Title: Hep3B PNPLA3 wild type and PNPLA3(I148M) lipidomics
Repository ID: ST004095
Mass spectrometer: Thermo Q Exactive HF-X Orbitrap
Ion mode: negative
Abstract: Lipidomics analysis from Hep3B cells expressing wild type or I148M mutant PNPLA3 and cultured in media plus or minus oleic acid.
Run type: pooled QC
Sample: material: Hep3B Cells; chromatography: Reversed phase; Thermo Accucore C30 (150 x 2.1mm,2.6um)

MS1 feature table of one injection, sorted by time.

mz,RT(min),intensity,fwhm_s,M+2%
248.9843,20.88,6.4e4,8,-
396.8909,20.88,4.1e4,17,-
1007.8279,20.90,5.1e4,4,-
435.8939,20.90,5.1e4,20,-
394.8919,20.90,4.2e4,16,-
265.9505,20.90,3.9e4,14,-
529.4710,20.90,3.8e4,12,-
378.9183,20.91,2.9e5,16,-
238.9315,20.91,1.6e5,20,-
538.9593,20.91,1.1e5,17,-
468.8964,20.91,9.5e4,18,-
328.9033,20.91,4.5e4,13,-
981.8133,20.91,4.1e4,8,-
369.3373,20.91,3.8e4,19,-
248.9480,20.93,2.3e5,21,-
248.9750,20.93,2.2e5,13,-
400.9091,20.93,1.6e5,19,-
402.9845,20.93,1.6e5,19,-
430.0689,20.93,1.2e5,14,-
248.9797,20.93,1.1e5,26,-
280.8983,20.93,6.9e4,18,-
636.6382,20.93,6.2e4,21,-
723.6857,20.93,5.0e4,23,-
248.7127,20.93,4.9e4,11,-
532.9425,20.93,4.3e4,16,-
418.9586,20.93,4.1e4,17,-
580.5757,20.93,3.9e4,19,-
249.2049,20.93,3.8e4,8,-
470.9718,20.94,1.2e5,18,-
541.4832,20.94,8.4e4,20,-
248.9273,20.94,5.9e4,27,-
664.6699,20.94,5.2e4,19,-
392.9561,20.94,4.1e4,17,-
380.9603,20.94,3.8e4,11,-
446.9056,20.96,1.8e5,19,-
332.9218,20.96,1.3e5,16,-
514.8929,20.96,1.1e5,17,-
695.6545,20.96,6.5e4,22,-
368.8893,20.96,4.2e4,15,-
248.8877,20.97,2.1e5,14,-
536.8838,20.97,1.9e5,19,-
513.4517,20.97,1.0e5,22,-
296.8930,20.97,9.3e4,19,-
273.9803,20.97,6.2e4,17,-
227.9815,20.97,5.7e4,56,-
430.9277,20.97,5.5e4,18,-
464.9547,20.97,5.4e4,12,-
696.6581,20.97,4.7e4,13,-
570.5175,20.97,3.9e4,12,-
274.9766,20.99,2.1e5,19,-
374.9066,20.99,1.4e5,17,-
249.0286,20.99,1.3e5,15,-
308.9160,20.99,7.0e4,19,-
556.8808,20.99,4.6e4,14,-
376.9035,20.99,4.2e4,17,-
352.9879,20.99,4.1e4,9,-
439.8883,20.99,4.0e4,18,-
649.6503,21.00,1.1e5,47,-
442.8940,21.00,1.1e5,17,-
367.9606,21.00,6.5e4,17,-
206.9421,21.00,5.6e4,20,-
436.8767,21.00,5.4e4,13,-
504.9364,21.02,3.4e5,17,-
333.9379,21.02,6.6e4,17,-
582.8803,21.02,6.2e4,15,-
604.8717,21.02,6.0e4,9,-
364.8794,21.02,5.9e4,12,-
572.9247,21.02,5.5e4,7,-
401.9253,21.02,5.3e4,17,-
486.4228,21.02,4.1e4,27,-
714.6238,21.02,4.1e4,20,-
555.4984,21.04,2.7e5,25,-
583.5303,21.04,2.2e5,22,-
611.5618,21.04,1.8e5,21,-
588.8975,21.04,1.7e5,16,-
635.6349,21.04,1.1e5,28,-
500.4386,21.04,9.9e4,56,-
715.6134,21.04,6.3e4,15,-
640.9115,21.04,4.6e4,12,-
674.9343,21.04,4.1e4,9,-
506.9816,21.04,4.1e4,21,-
469.9130,21.04,3.8e4,15,-
859.5875,21.05,1.1e5,5,-
958.8807,21.05,7.6e4,6,-
229.9053,21.05,7.5e4,50,-
640.5953,21.05,6.6e4,15,-
843.5926,21.05,5.5e4,5,-
294.9502,21.06,3.1e5,18,-
813.5978,21.06,2.6e5,6,15
656.8851,21.06,1.9e5,12,-
735.5815,21.06,1.5e5,17,44
797.6030,21.06,1.5e5,5,-
581.5274,21.06,9.4e4,19,-
762.6013,21.06,8.5e4,9,-
510.8812,21.06,8.0e4,12,-
793.6289,21.06,8.0e4,7,-
606.9472,21.06,5.4e4,16,-
610.5616,21.06,5.3e4,14,-
578.8691,21.06,5.1e4,11,-
719.5864,21.06,4.9e4,10,-
597.5460,21.06,4.6e4,24,-
624.8676,21.06,4.3e4,11,-
436.9493,21.08,9.4e4,18,-
672.8592,21.08,5.4e4,14,-
248.8907,21.09,1.5e5,7,-
248.9315,21.11,6.8e4,22,-
248.9846,21.11,6.1e4,7,-
357.0112,21.11,5.7e4,13,-
932.8647,21.12,7.1e4,4,-
387.1023,21.12,4.7e4,15,-
947.7838,21.14,5.9e4,4,68
336.9416,21.15,8.4e4,11,-
239.0592,21.15,4.0e4,5,-
404.9290,21.17,9.5e4,14,-
239.0922,21.17,8.0e4,18,-
960.8946,21.17,5.5e4,5,-
266.9323,21.18,5.2e4,16,-
299.0263,21.18,4.4e4,9,-
251.0923,21.18,4.2e4,13,-
983.8294,21.18,4.1e4,5,-
215.0046,21.20,5.0e4,13,-
257.0518,21.20,4.1e4,8,-
921.7696,21.20,4.0e4,6,85
225.0073,21.21,7.3e4,10,-
429.1504,21.23,8.1e4,11,-
248.8851,21.24,1.3e5,12,-
248.9361,21.24,6.6e4,13,-
267.0099,21.26,2.0e5,17,-
249.0327,21.26,1.8e5,10,-
879.7665,21.26,8.6e4,4,-
248.9884,21.26,5.4e4,9,-
268.9544,21.26,4.0e4,13,-
359.0708,21.27,7.0e4,18,-
400.9091,21.29,1.6e5,9,-
446.9056,21.29,1.5e5,10,-
332.9218,21.29,1.3e5,9,-
468.8963,21.30,1.1e5,6,-
333.9380,21.30,7.5e4,13,-
214.4618,21.30,6.9e4,15,-
504.8647,21.30,4.0e4,6,-
514.8931,21.32,1.1e5,30,-
280.8984,21.32,6.7e4,28,-
672.8597,21.32,5.4e4,13,-
488.8931,21.32,5.3e4,6,-
392.9560,21.32,4.1e4,7,-
736.5850,21.33,9.3e4,16,-
604.8716,21.33,6.0e4,16,-
556.8805,21.33,4.2e4,15,-
588.8977,21.35,1.8e5,17,-
510.8813,21.35,9.3e4,16,-
606.9472,21.35,7.0e4,27,-
401.9255,21.35,5.6e4,28,-
650.8689,21.35,4.7e4,8,-
248.9842,21.36,4.6e4,8,-
799.6087,21.38,4.2e4,8,-
234.9292,21.39,8.4e4,31,-
578.8689,21.39,6.8e4,15,-
624.8681,21.39,4.0e4,16,-
724.8726,21.41,5.6e4,13,-
723.6859,21.41,4.6e4,28,-
249.0352,21.42,1.2e5,10,-
715.6133,21.42,6.9e4,13,35
462.3225,21.42,4.6e4,28,-
844.5955,21.42,4.1e4,10,-
640.9115,21.42,3.8e4,13,-
485.4197,21.44,9.5e4,31,-
719.5862,21.44,6.1e4,16,-
657.4746,21.44,4.0e4,29,-
813.5978,21.45,3.1e5,11,17
859.5877,21.45,1.4e5,10,23
793.6291,21.45,9.2e4,10,-
839.6191,21.45,4.7e4,11,-
735.5818,21.47,1.8e5,15,-
797.6028,21.47,1.8e5,10,-
737.5810,21.47,8.6e4,14,-
230.9313,21.47,8.0e4,29,-
569.5144,21.47,7.0e4,25,-
843.5931,21.47,5.8e4,12,-
505.9395,21.47,4.1e4,21,-
762.6012,21.48,1.2e5,13,-
572.9243,21.48,6.4e4,14,-
646.8565,21.48,6.3e4,12,-
582.8803,21.48,5.6e4,29,-
364.8794,21.48,5.3e4,26,-
668.6267,21.48,5.3e4,26,-
297.0590,21.48,4.0e4,30,-
546.9267,21.48,4.0e4,12,-
656.8853,21.50,1.9e5,14,-
674.9342,21.51,6.4e4,15,-
469.9130,21.51,4.4e4,27,-
460.9433,21.51,4.4e4,16,-
532.9427,21.53,4.3e4,5,-
373.0500,21.53,4.0e4,7,-
248.9315,21.54,6.2e4,10,-
248.9926,21.54,6.0e4,13,-
773.6424,21.54,5.1e4,18,-
985.8439,21.56,1.3e5,5,-
248.9692,21.56,1.0e5,22,-
396.9676,21.56,4.3e4,16,-
429.1506,21.56,4.1e4,12,-
249.0311,21.57,1.9e5,13,-
248.9749,21.57,1.7e5,12,-
248.8851,21.57,1.6e5,12,-
332.9219,21.57,1.3e5,33,-
250.1085,21.57,9.6e4,8,-
247.8199,21.57,8.8e4,11,-
959.8277,21.57,7.7e4,4,-
457.3884,21.57,7.1e4,28,-
286.0268,21.59,1.7e5,15,-
386.9396,21.59,7.2e4,28,-
265.9505,21.59,4.6e4,15,-
536.8840,21.60,2.0e5,27,-
522.9146,21.60,7.2e4,10,-
248.9360,21.60,7.1e4,13,-
639.5935,21.62,1.2e5,24,-
296.8930,21.62,1.1e5,27,-
248.9886,21.62,7.2e4,14,-
367.9606,21.62,6.3e4,18,-
240.9284,21.62,4.7e4,31,-
206.9421,21.62,4.1e4,10,-
368.8894,21.62,3.9e4,16,-
214.4572,21.63,7.8e4,13,-
407.1688,21.63,5.3e4,22,-
546.9264,21.63,5.0e4,9,-
430.9277,21.63,4.6e4,31,-
696.6584,21.63,4.4e4,24,-
385.9388,21.64,2.6e5,29,-
538.9595,21.64,1.1e5,29,-
273.9805,21.64,7.5e4,10,-
471.4042,21.64,5.5e4,11,-
317.9650,21.64,4.4e4,19,-
566.9018,21.64,3.9e4,27,-
556.5019,21.66,1.2e5,29,-
584.5337,21.66,9.7e4,30,-
859.5871,21.66,8.7e4,6,-
612.5645,21.66,8.5e4,22,-
572.9244,21.66,5.2e4,8,-
352.9878,21.66,5.0e4,8,-
248.9848,21.66,4.0e4,6,-
444.8913,21.66,3.8e4,12,-
499.4356,21.67,2.6e5,32,-
274.9767,21.67,2.6e5,25,-
762.6016,21.67,9.6e4,8,-
667.6244,21.67,7.6e4,28,-
410.9515,21.67,7.5e4,8,-
473.2825,21.67,5.8e4,28,-
486.4227,21.67,3.8e4,15,-
442.8940,21.69,1.1e5,11,-
646.8565,21.69,4.8e4,7,-
436.8770,21.69,4.0e4,16,-
317.9512,21.75,7.5e4,20,-
404.9293,21.75,5.5e4,13,-
336.9415,21.75,4.9e4,12,-
225.0073,21.77,3.9e4,5,-
973.8433,21.81,3.8e4,5,-
551.5409,21.82,1.6e5,18,-
677.6818,21.82,1.3e5,13,-
691.6973,21.82,1.2e5,14,14
663.6661,21.82,1.2e5,13,-
733.7445,21.82,8.8e4,14,-
511.4733,21.82,8.3e4,9,-
761.7749,21.82,8.3e4,8,-
566.5597,21.82,7.6e4,10,-
594.5915,21.82,6.0e4,10,-
1123.9352,21.82,4.5e4,6,-
748.7634,21.82,4.4e4,8,-
615.5025,21.82,4.2e4,8,-
311.1687,21.84,2.4e5,252,-
241.9961,21.84,1.6e5,7,-
719.7286,21.84,1.0e5,9,-
524.5130,21.84,9.2e4,8,-
486.9963,21.84,7.0e4,10,-
531.4086,21.84,6.7e4,8,-
383.3530,21.84,6.3e4,22,-
242.9944,21.84,5.2e4,8,-
775.7912,21.84,4.7e4,33,-
636.6381,21.84,4.2e4,20,-
599.5071,21.84,4.1e4,11,-
325.1842,21.85,1.8e5,229,-
579.5723,21.85,1.2e5,10,-
401.9254,21.85,5.4e4,43,-
804.5762,21.85,5.3e4,25,-
486.0027,21.85,5.2e4,12,-
789.8063,21.85,5.0e4,31,-
402.9846,21.87,1.8e5,37,-
593.5881,21.87,1.3e5,10,-
705.7132,21.87,1.2e5,13,-
339.1999,21.87,1.0e5,71,-
498.1533,21.87,6.7e4,12,-
747.7598,21.87,5.9e4,18,-
539.5049,21.87,5.9e4,12,-
734.7482,21.87,5.3e4,21,-
608.6070,21.87,5.1e4,14,-
464.9547,21.87,4.7e4,12,-
803.8227,21.87,4.2e4,40,-
412.3877,21.87,4.1e4,19,-
537.5253,21.88,2.0e5,33,-
559.4399,21.88,7.4e4,33,-
334.9973,21.90,2.2e5,33,-
306.9191,21.90,1.9e5,16,-
1013.8763,21.90,1.3e5,4,-
435.8938,21.90,6.6e4,37,-
308.9161,21.90,6.4e4,14,-
265.9507,21.91,4.1e4,17,-
470.9720,21.93,1.4e5,19,-
392.9561,21.93,4.7e4,13,-
374.9066,21.94,1.5e5,18,-
538.9595,21.94,1.3e5,40,-
410.9515,21.94,6.8e4,36,-
460.9434,21.94,4.3e4,19,-
312.8880,21.94,4.3e4,11,-
250.1084,21.96,5.9e4,37,-
369.9647,21.96,4.6e4,15,-
248.8918,21.97,9.2e4,6,-
247.8200,21.97,5.5e4,13,-
407.1688,21.97,5.3e4,15,-
469.9131,21.97,4.1e4,44,-
436.9494,21.99,1.0e5,115,-
280.8984,21.99,8.0e4,12,-
333.9380,21.99,7.5e4,19,-
430.0691,21.99,6.6e4,38,-
504.9364,22.00,3.5e5,14,-
274.9767,22.00,2.3e5,40,-
244.9005,22.00,2.2e5,193,-
385.9388,22.00,2.1e5,36,-
536.8840,22.00,1.8e5,16,-
286.0268,22.00,1.4e5,35,-
442.8941,22.00,1.1e5,18,-
204.9700,22.00,1.0e5,12,-
367.9606,22.00,5.9e4,13,-
248.9797,22.02,7.5e4,12,-
364.8796,22.02,5.3e4,33,-
640.9116,22.02,4.8e4,15,-
299.9795,22.02,4.2e4,14,-
229.9054,22.03,8.6e4,40,-
546.9267,22.03,5.9e4,20,-
227.0923,22.05,5.8e4,21,-
572.9246,22.09,6.1e4,56,-
348.9540,22.11,5.7e4,99,-
249.0294,22.15,6.6e4,17,-
839.6191,22.15,5.3e4,15,-
797.6027,22.18,3.4e5,12,15
793.6292,22.18,1.8e5,14,-
860.5903,22.18,1.4e5,14,-
843.5929,22.18,1.2e5,10,-
742.6323,22.18,4.3e4,14,-
815.6041,22.20,7.6e4,14,-
778.6369,22.20,4.0e4,7,-
677.5417,22.20,3.9e4,26,-
295.9509,22.24,7.0e4,7,-
248.9406,22.24,6.2e4,28,-
742.9224,22.24,4.2e4,38,-
664.9062,22.24,3.9e4,17,-
241.9960,22.26,9.9e4,8,-
582.8803,22.26,6.2e4,8,-
216.9806,22.27,7.9e4,18,-
444.8910,22.27,4.5e4,42,-
296.8931,22.29,1.2e5,16,-
578.8688,22.29,9.0e4,18,-
333.9380,22.29,6.3e4,19,-
312.8882,22.29,4.6e4,19,-
226.9656,22.29,3.9e4,6,-
248.8842,22.30,6.9e4,11,-
248.9316,22.30,3.9e4,12,-
248.9844,22.32,4.1e4,11,-
214.4586,22.36,7.3e4,37,-
273.9805,22.36,6.8e4,42,-
249.0335,22.38,1.2e5,18,-
606.9471,22.38,8.3e4,25,-
248.9764,22.38,5.7e4,12,-
510.8812,22.39,9.6e4,39,-
280.8983,22.39,8.5e4,8,-
376.9035,22.39,4.8e4,15,-
226.9643,22.39,4.7e4,21,-
512.8788,22.39,4.4e4,27,-
248.9885,22.41,4.4e4,13,-
248.8922,22.42,7.2e4,10,-
674.9346,22.44,7.0e4,41,-
714.8441,22.48,4.4e4,19,-
248.9723,22.53,2.1e5,11,-
724.6887,22.59,4.1e4,29,-
297.1529,22.64,8.2e4,253,-
721.5859,22.64,4.0e4,21,-
248.8850,22.68,5.2e4,6,-
248.9724,22.69,2.1e5,4,-
249.0295,22.77,7.7e4,4,-
728.6031,22.77,6.5e4,58,-
248.8888,22.79,8.0e4,17,-
226.9627,22.79,4.2e4,11,-
248.9724,22.83,2.4e5,26,-
688.9573,22.83,4.3e4,69,-
481.3324,22.85,9.2e4,186,-
473.2825,22.85,6.3e4,87,-
717.6115,22.88,3.9e4,52,-
214.4559,23.00,5.3e4,12,-
795.5881,23.02,4.0e4,34,-
740.8476,23.05,4.2e4,40,-
841.6274,23.05,4.1e4,32,-
248.8909,23.08,4.3e4,24,-
845.5976,23.11,5.5e4,35,-
